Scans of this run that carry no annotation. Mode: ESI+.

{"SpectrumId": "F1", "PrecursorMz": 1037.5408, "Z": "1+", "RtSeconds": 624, "peaks": [[152.0706,10],[416.1386,18],[417.0741,8],[433.2155,6],[444.1342,15],[472.1257,6],[513.1655,16],[518.2070,26],[529.1995,23],[542.2095,9],[545.1962,13],[608.2542,94],[609.2563,26],[649.2806,23],[650.2779,11],[671.3137,30],[689.3226,17],[712.3370,7],[742.3633,71],[743.3658,21],[760.3739,100],[761.3780,26]]}

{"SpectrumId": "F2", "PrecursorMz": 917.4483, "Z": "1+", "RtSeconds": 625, "peaks": [[81.0700,2],[309.2790,27],[310.2828,4],[606.2601,2],[608.2543,100],[609.2568,21],[626.2620,3],[640.2801,7],[641.2836,2],[649.2808,28],[650.2841,7]]}

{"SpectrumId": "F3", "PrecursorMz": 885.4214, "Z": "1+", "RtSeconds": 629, "peaks": [[608.2540,100],[609.2562,23],[649.2802,13],[650.2828,3]]}

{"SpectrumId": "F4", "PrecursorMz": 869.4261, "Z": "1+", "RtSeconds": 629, "peaks": [[608.2541,100],[609.2567,23],[626.2661,4],[649.2805,26],[650.2838,6],[869.4249,12]]}

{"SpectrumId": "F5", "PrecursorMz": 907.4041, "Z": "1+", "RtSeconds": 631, "peaks": [[278.1753,1],[280.1311,8],[281.1350,1],[282.1466,41],[283.1501,4],[298.1416,17],[299.1489,19],[300.1527,2],[323.1729,3],[340.1749,1],[372.0867,3],[389.0907,1],[583.1848,2],[608.2542,7],[609.2562,1],[613.2327,18],[614.2355,4],[631.2440,2],[675.5172,2],[907.4035,100]]}

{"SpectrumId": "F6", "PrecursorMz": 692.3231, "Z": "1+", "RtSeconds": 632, "peaks": [[606.2584,6],[607.2601,2],[608.2544,100],[609.2569,21],[626.2667,3],[649.2809,24],[650.2855,6]]}

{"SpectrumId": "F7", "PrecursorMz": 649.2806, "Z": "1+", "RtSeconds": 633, "peaks": [[608.2540,100],[609.2563,19],[626.2645,2],[649.2800,24]]}

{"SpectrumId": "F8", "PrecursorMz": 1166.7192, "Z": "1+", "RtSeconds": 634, "peaks": [[607.2598,2],[608.2542,100],[609.2560,17],[626.2644,3],[649.2802,30],[650.2829,6]]}

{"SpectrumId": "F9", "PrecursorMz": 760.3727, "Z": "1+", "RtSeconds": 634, "peaks": [[86.0964,9],[184.0736,100],[214.1074,10],[334.1096,14],[416.1400,9],[433.2160,12],[444.1344,8],[483.2068,8],[513.1701,7],[518.2074,9],[529.2000,42],[530.2028,10],[545.1945,16],[608.2547,58],[609.2574,18],[649.2803,12],[671.3127,37],[672.3132,11],[689.3221,26],[690.3299,7],[742.3661,14],[760.3733,89]]}

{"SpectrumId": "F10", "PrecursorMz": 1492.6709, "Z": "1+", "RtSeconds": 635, "peaks": [[606.2557,4],[607.2606,3],[608.2531,100],[609.2552,13],[649.2792,20],[650.2818,3],[938.3525,2],[939.3564,4],[940.3461,58],[941.3480,11],[1492.6682,48]]}

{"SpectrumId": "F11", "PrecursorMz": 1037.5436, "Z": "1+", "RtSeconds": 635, "peaks": [[416.1397,13],[417.0743,6],[444.1350,11],[483.2113,6],[513.1652,13],[518.2076,23],[529.1990,19],[542.2072,8],[545.1954,12],[608.2543,89],[609.2570,16],[649.2799,24],[650.2814,8],[669.2978,5],[671.3141,24],[689.3234,18],[712.3382,5],[742.3633,73],[743.3660,17],[760.3727,100],[761.3764,24],[783.3873,5]]}

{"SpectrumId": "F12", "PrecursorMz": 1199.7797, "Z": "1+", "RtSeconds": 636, "peaks": [[606.2562,2],[607.2614,2],[608.2540,100],[609.2562,14],[626.2642,2],[649.2802,31],[650.2827,5],[874.5861,2],[922.6086,11],[923.6106,3]]}

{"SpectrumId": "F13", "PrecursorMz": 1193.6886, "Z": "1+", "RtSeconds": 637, "peaks": [[606.2569,2],[607.2618,2],[608.2543,100],[609.2565,17],[626.2646,2],[649.2805,27],[650.2833,5],[1193.6874,7]]}

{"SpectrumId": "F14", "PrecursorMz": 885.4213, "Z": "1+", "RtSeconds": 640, "peaks": [[608.2542,100],[609.2564,23],[649.2803,13],[650.2830,4]]}

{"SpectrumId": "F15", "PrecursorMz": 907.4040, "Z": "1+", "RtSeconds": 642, "peaks": [[280.1309,9],[281.1354,1],[282.1466,50],[283.1499,5],[298.1414,22],[299.1489,22],[300.1531,2],[323.1729,5],[339.1678,1],[340.1759,2],[372.0870,4],[389.0891,1],[583.1840,3],[595.2230,1],[608.2543,8],[609.2585,1],[613.2327,21],[614.2358,5],[631.2438,2],[649.2817,1],[907.4034,100]]}

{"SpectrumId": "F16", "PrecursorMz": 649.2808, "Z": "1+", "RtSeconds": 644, "peaks": [[608.2543,100],[609.2565,19],[626.2653,2],[649.2805,25]]}

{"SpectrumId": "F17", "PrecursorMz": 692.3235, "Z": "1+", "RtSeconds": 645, "peaks": [[339.2883,2],[353.2666,13],[354.2686,3],[409.2928,5],[606.2592,6],[607.2643,2],[608.2543,100],[609.2573,21],[626.2642,2],[649.2803,22],[650.2855,6]]}

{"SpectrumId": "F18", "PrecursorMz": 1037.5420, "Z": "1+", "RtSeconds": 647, "peaks": [[416.1393,11],[417.0734,5],[444.1342,11],[483.2093,5],[513.1650,11],[518.2076,20],[528.1909,5],[529.1988,16],[542.2080,7],[545.1947,10],[546.2001,5],[608.2542,72],[609.2564,15],[649.2802,19],[650.2813,8],[671.3140,21],[689.3233,16],[712.3382,5],[742.3633,74],[743.3660,16],[760.3729,100],[761.3761,23]]}

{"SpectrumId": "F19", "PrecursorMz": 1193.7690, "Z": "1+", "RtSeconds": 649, "peaks": [[606.2574,2],[607.2609,2],[608.2541,100],[609.2565,18],[626.2646,3],[649.2800,32],[650.2828,6]]}

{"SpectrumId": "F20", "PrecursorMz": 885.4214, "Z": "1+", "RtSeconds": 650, "peaks": [[608.2540,100],[609.2563,23],[649.2802,14],[650.2827,3]]}

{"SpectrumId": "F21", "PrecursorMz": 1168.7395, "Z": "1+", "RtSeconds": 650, "peaks": [[607.2626,2],[608.2543,100],[609.2558,17],[626.2639,3],[649.2803,32],[650.2831,7]]}

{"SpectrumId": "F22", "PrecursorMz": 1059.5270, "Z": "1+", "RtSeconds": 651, "peaks": [[236.0894,16],[282.1465,12],[299.1489,13],[378.2039,3],[380.2206,9],[450.2612,43],[451.2654,9],[522.1848,6],[523.1863,15],[524.1976,4],[525.2061,4],[608.2540,55],[609.2559,12],[613.2346,4],[648.2460,67],[649.2639,21],[765.3513,14],[766.3518,4],[782.3542,11],[783.3642,7],[800.3655,13],[1059.5244,100]]}

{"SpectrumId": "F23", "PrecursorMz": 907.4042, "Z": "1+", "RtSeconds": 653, "peaks": [[81.0700,1],[95.0855,1],[280.1308,8],[281.1354,1],[282.1464,43],[283.1501,4],[298.1413,20],[299.1486,20],[300.1527,2],[323.1728,4],[340.1750,2],[372.0867,3],[389.0881,1],[583.1830,2],[608.2538,7],[609.2555,2],[613.2325,19],[614.2352,4],[631.2419,2],[649.2792,1],[675.5126,1],[907.4029,100]]}

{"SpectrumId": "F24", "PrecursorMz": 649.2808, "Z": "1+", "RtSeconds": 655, "peaks": [[608.2543,100],[609.2565,19],[649.2805,26]]}

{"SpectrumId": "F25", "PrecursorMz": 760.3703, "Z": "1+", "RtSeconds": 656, "peaks": [[184.0735,51],[214.1070,7],[236.1490,8],[299.0621,8],[334.1099,9],[416.1403,9],[433.2147,9],[444.1360,7],[518.2085,10],[529.1998,34],[530.2029,7],[545.1942,15],[570.2283,6],[608.2548,19],[671.3145,34],[672.3196,8],[689.3240,32],[690.3274,10],[712.3418,7],[742.3641,17],[743.3691,7],[760.3735,100]]}

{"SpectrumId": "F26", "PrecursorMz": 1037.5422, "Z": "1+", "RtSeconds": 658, "peaks": [[416.1388,10],[417.0736,5],[444.1345,9],[483.2104,4],[513.1653,10],[518.2074,17],[529.1989,14],[542.2075,6],[545.1944,8],[546.1999,4],[608.2541,66],[609.2563,13],[649.2798,16],[650.2805,7],[671.3139,18],[689.3234,16],[712.3394,4],[742.3629,71],[743.3661,14],[760.3725,100],[761.3759,18],[783.3892,4]]}

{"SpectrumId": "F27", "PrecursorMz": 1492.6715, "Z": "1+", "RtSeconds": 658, "peaks": [[606.2556,4],[607.2609,2],[608.2533,100],[609.2555,15],[649.2795,23],[650.2821,4],[938.3524,2],[939.3568,5],[940.3464,64],[941.3483,13],[1492.6686,45]]}

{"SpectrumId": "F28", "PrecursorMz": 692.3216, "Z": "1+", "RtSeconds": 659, "peaks": [[606.2570,7],[607.2614,3],[608.2545,100],[609.2554,23],[649.2800,31],[650.2852,5]]}

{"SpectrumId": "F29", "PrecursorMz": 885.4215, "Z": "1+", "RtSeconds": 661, "peaks": [[608.2539,100],[609.2562,23],[649.2800,14],[650.2827,3]]}

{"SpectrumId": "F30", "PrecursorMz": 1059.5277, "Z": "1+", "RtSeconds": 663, "peaks": [[236.0892,12],[282.1465,8],[299.1489,9],[380.2196,7],[434.2698,3],[450.2613,30],[451.2659,5],[522.1840,3],[523.1866,12],[525.2057,3],[566.1666,4],[608.2541,41],[609.2568,7],[613.2303,3],[648.2459,54],[649.2617,16],[765.3512,9],[766.3539,3],[782.3556,10],[783.3616,6],[800.3663,11],[1059.5243,100]]}

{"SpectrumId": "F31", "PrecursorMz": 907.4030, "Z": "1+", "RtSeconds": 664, "peaks": [[81.0699,1],[95.0856,1],[278.1756,1],[280.1310,7],[282.1465,38],[283.1499,4],[298.1414,16],[299.1488,17],[300.1527,2],[323.1732,3],[340.1754,1],[372.0869,3],[389.0885,1],[583.1848,2],[608.2542,6],[609.2560,1],[613.2325,18],[614.2355,5],[631.2447,2],[649.2780,1],[675.5137,1],[907.4031,100]]}

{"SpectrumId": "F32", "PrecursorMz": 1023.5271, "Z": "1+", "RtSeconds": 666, "peaks": [[416.1401,5],[444.1335,6],[499.1538,6],[504.1950,13],[515.1837,9],[518.2087,5],[531.1797,5],[594.2371,11],[608.2542,92],[609.2568,44],[610.2582,6],[649.2809,26],[650.2833,13],[657.3001,16],[675.3101,16],[728.3471,66],[729.3517,10],[742.3564,7],[746.3584,100],[747.3618,18],[760.3732,14],[761.3740,10]]}

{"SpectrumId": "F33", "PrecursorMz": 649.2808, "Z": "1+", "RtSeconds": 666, "peaks": [[608.2542,100],[609.2563,20],[626.2642,2],[649.2802,25]]}

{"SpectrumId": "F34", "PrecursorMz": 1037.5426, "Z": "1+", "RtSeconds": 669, "peaks": [[416.1394,10],[417.0736,5],[444.1342,10],[483.2101,4],[513.1650,10],[518.2076,17],[528.1918,4],[529.1992,15],[542.2084,6],[545.1950,9],[546.2003,4],[608.2543,67],[609.2565,13],[649.2802,18],[650.2816,7],[671.3139,18],[689.3237,15],[712.3397,4],[742.3633,74],[743.3667,14],[760.3729,100],[761.3758,19]]}

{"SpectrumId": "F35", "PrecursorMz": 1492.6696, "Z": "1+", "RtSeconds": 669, "peaks": [[606.2556,3],[607.2604,2],[608.2535,100],[609.2557,14],[649.2797,24],[650.2823,4],[938.3517,3],[939.3572,4],[940.3467,66],[941.3486,13],[1492.6689,56]]}

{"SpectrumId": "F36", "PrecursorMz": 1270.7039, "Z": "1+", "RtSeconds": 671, "peaks": [[606.2567,3],[607.2612,2],[608.2533,100],[609.2554,15],[649.2794,28],[650.2820,5],[1270.7024,3]]}

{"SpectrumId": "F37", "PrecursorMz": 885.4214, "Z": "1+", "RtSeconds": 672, "peaks": [[251.0916,2],[608.2543,100],[609.2566,23],[626.2651,2],[649.2806,25],[650.2833,6]]}

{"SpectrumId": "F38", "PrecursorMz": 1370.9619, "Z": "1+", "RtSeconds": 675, "peaks": [[327.0767,3],[383.1404,12],[384.1439,3],[439.2029,40],[440.2064,12],[495.2656,100],[496.2689,29],[497.2713,5],[551.3287,57],[552.3318,19],[553.3367,3],[607.3908,48],[608.3945,16],[609.3967,3],[663.4529,69],[664.4563,27],[665.4593,6],[708.5105,9],[709.5148,2]]}

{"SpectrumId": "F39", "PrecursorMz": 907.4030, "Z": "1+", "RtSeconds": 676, "peaks": [[67.0544,1],[81.0698,1],[95.0856,2],[280.1307,10],[281.1346,1],[282.1465,49],[283.1503,5],[298.1412,22],[299.1487,21],[300.1530,2],[323.1727,4],[340.1742,1],[372.0857,3],[389.0897,1],[583.1842,3],[608.2539,8],[609.2568,2],[613.2325,24],[614.2361,5],[631.2411,2],[675.5176,3],[907.4031,100]]}

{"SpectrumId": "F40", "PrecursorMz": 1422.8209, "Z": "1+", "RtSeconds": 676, "peaks": [[214.1074,3],[334.1096,3],[410.1410,2],[416.1405,2],[433.2148,3],[503.2203,3],[529.1993,20],[530.2020,6],[545.1949,8],[546.1987,2],[570.2261,6],[671.3137,30],[672.3167,14],[689.3232,26],[690.3264,12],[699.3450,4],[712.3393,8],[713.3425,4],[742.3613,2],[760.3725,100],[761.3759,49],[762.3779,5]]}

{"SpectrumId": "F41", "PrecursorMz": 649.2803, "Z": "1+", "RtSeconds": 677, "peaks": [[495.2662,3],[608.2545,100],[609.2567,19],[626.2640,3],[649.2806,27]]}

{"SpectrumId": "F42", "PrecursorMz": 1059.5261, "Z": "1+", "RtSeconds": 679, "peaks": [[236.0893,14],[282.1465,10],[299.1491,11],[378.2039,3],[380.2193,8],[450.2615,35],[451.2643,7],[522.1841,4],[523.1871,13],[525.2040,3],[566.1687,3],[608.2541,51],[609.2563,10],[613.2324,4],[648.2463,58],[649.2640,18],[765.3522,11],[782.3538,11],[783.3584,5],[800.3640,10],[801.3671,3],[1059.5245,100]]}

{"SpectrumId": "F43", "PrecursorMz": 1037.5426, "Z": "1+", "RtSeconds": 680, "peaks": [[416.1393,11],[417.0736,5],[444.1345,10],[483.2085,5],[513.1648,11],[518.2074,19],[528.1907,5],[529.1987,14],[542.2070,6],[545.1948,10],[608.2540,73],[609.2562,16],[649.2796,17],[650.2806,8],[671.3136,17],[672.3181,4],[689.3232,15],[742.3627,78],[743.3659,18],[760.3723,100],[761.3756,24],[783.3892,5]]}

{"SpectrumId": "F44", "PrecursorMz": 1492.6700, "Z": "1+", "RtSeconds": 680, "peaks": [[606.2560,4],[607.2619,2],[608.2537,100],[609.2560,14],[626.2636,2],[649.2797,23],[650.2827,4],[938.3536,2],[939.3572,5],[940.3469,69],[941.3488,13],[1492.6693,50]]}

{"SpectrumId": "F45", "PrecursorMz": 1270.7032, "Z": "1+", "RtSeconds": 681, "peaks": [[606.2570,3],[607.2614,2],[608.2535,100],[609.2557,16],[649.2796,27],[650.2822,5],[1270.7004,2]]}

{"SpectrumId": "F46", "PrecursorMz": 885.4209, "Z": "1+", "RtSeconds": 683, "peaks": [[608.2539,100],[609.2562,25],[649.2800,16],[650.2827,4]]}

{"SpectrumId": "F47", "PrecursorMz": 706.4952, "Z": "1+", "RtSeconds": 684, "peaks": [[57.0702,8],[327.0772,6],[383.1407,26],[384.1441,5],[439.2032,59],[440.2067,11],[495.2660,100],[496.2693,23],[551.3290,41],[552.3325,9],[607.3912,29],[608.2542,3],[608.3952,8],[663.4535,25],[664.4568,7]]}

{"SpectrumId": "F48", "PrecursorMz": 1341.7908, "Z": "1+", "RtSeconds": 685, "peaks": [[410.1413,11],[412.1570,52],[430.1675,30],[440.1888,11],[465.1327,12],[483.2070,19],[484.2144,68],[485.2208,12],[501.2174,56],[502.2244,43],[525.2416,31],[609.2996,12],[697.3137,19],[769.3855,17],[823.4333,21],[841.4429,60],[842.4464,15],[869.4749,28],[894.4832,48],[895.4859,15],[912.4936,100],[913.4960,29]]}

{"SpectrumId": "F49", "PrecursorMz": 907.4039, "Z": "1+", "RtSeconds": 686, "peaks": [[67.0543,1],[81.0700,1],[95.0856,1],[280.1309,7],[281.1353,1],[282.1465,40],[283.1501,4],[298.1413,17],[299.1488,19],[300.1530,2],[323.1734,3],[340.1746,2],[372.0868,3],[583.1843,2],[608.2539,6],[609.2572,2],[613.2326,18],[614.2363,4],[631.2433,2],[649.2811,1],[675.5182,1],[907.4029,100]]}

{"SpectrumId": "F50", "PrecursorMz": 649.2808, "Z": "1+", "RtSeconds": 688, "peaks": [[608.2543,100],[609.2565,22],[626.2639,2],[649.2803,25]]}

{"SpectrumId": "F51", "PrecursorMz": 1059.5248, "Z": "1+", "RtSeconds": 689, "peaks": [[236.0893,17],[282.1464,14],[299.1489,15],[378.2039,4],[380.2194,11],[434.2718,4],[450.2612,47],[451.2651,8],[522.1835,5],[523.1866,18],[524.1948,4],[566.1664,4],[608.2540,62],[609.2566,12],[613.2319,5],[648.2460,74],[649.2621,20],[765.3517,13],[782.3542,13],[783.3604,7],[800.3653,11],[1059.5244,100]]}

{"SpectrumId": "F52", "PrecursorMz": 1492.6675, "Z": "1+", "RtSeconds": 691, "peaks": [[606.2573,4],[607.2610,3],[608.2538,100],[609.2559,15],[626.2625,2],[649.2798,26],[650.2824,5],[938.3518,2],[939.3563,5],[940.3469,72],[941.3491,16],[1492.6692,57]]}

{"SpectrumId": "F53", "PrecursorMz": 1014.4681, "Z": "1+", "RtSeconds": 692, "peaks": [[540.1929,3],[608.2544,100],[609.2567,21],[626.2654,3],[649.2805,30],[650.2838,7],[817.3588,3]]}

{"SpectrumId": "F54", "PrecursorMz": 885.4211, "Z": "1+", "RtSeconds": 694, "peaks": [[608.2540,100],[609.2563,24],[626.2638,2],[649.2802,15],[650.2828,4]]}

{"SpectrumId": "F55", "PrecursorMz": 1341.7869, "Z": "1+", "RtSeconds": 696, "peaks": [[410.1406,19],[412.1571,80],[412.2820,14],[430.1676,37],[440.1888,15],[465.1325,18],[483.2086,22],[484.2144,92],[485.2214,16],[501.2174,61],[502.2245,59],[525.2416,41],[607.2444,13],[697.3138,23],[769.3858,25],[823.4338,25],[841.4429,67],[842.4436,13],[869.4731,29],[894.4819,55],[912.4934,100],[913.4949,21]]}

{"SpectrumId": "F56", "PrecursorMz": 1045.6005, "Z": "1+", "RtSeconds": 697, "peaks": [[615.2740,2],[616.2742,10],[617.2694,100],[618.2719,20],[1027.5887,15],[1028.5908,6]]}

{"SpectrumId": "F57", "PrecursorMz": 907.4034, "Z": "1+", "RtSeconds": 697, "peaks": [[81.0699,1],[95.0856,1],[280.1310,7],[281.1353,1],[282.1466,37],[283.1500,4],[298.1414,16],[299.1489,19],[300.1521,2],[323.1728,3],[339.1689,1],[340.1758,1],[372.0867,3],[583.1845,2],[608.2538,6],[609.2584,1],[613.2329,18],[614.2356,4],[631.2415,3],[649.2808,1],[675.5120,2],[907.4037,100]]}

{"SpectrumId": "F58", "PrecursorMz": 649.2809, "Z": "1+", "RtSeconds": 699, "peaks": [[608.2543,100],[609.2565,18],[626.2635,2],[649.2803,23]]}

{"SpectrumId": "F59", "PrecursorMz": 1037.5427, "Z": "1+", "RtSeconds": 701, "peaks": [[416.1391,11],[417.0733,5],[433.2145,4],[444.1344,8],[459.1206,4],[483.2113,4],[513.1660,10],[518.2076,16],[529.1992,14],[542.2078,6],[545.1950,8],[608.2543,67],[609.2570,15],[649.2800,16],[650.2811,7],[671.3138,18],[689.3239,15],[742.3633,67],[743.3666,12],[760.3730,100],[761.3763,18],[783.3892,4]]}

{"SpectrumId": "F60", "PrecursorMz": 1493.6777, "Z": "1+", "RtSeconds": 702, "peaks": [[608.2540,100],[609.2562,39],[610.2584,4],[626.2641,2],[649.2800,26],[650.2830,11],[940.3473,62],[941.3498,42],[942.3522,6],[1493.6719,69]]}

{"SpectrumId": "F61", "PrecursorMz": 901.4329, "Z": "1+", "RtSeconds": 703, "peaks": [[81.0336,13],[278.1756,6],[402.2460,7],[478.1193,14],[542.1874,10],[560.1969,38],[561.1984,9],[583.2139,12],[608.2556,14],[609.2552,10],[617.2696,24],[618.2708,6],[622.2712,5],[623.2707,17],[624.2610,26],[625.2618,7],[642.2754,62],[643.2770,17],[664.2992,7],[665.2908,27],[666.2929,7],[901.4327,100]]}

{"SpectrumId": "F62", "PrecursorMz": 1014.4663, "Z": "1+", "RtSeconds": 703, "peaks": [[540.1922,3],[608.2545,100],[609.2565,21],[626.2632,2],[649.2807,31],[650.2836,6],[817.3596,4]]}

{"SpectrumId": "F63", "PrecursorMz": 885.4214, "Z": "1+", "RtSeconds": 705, "peaks": [[608.2540,100],[609.2563,24],[626.2642,2],[649.2800,15],[650.2828,4]]}

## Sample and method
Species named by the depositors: Alternaria
Mass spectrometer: Q Exactive
This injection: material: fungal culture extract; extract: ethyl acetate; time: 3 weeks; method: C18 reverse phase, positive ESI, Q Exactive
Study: Chemical and Genetic Fungal Diversity
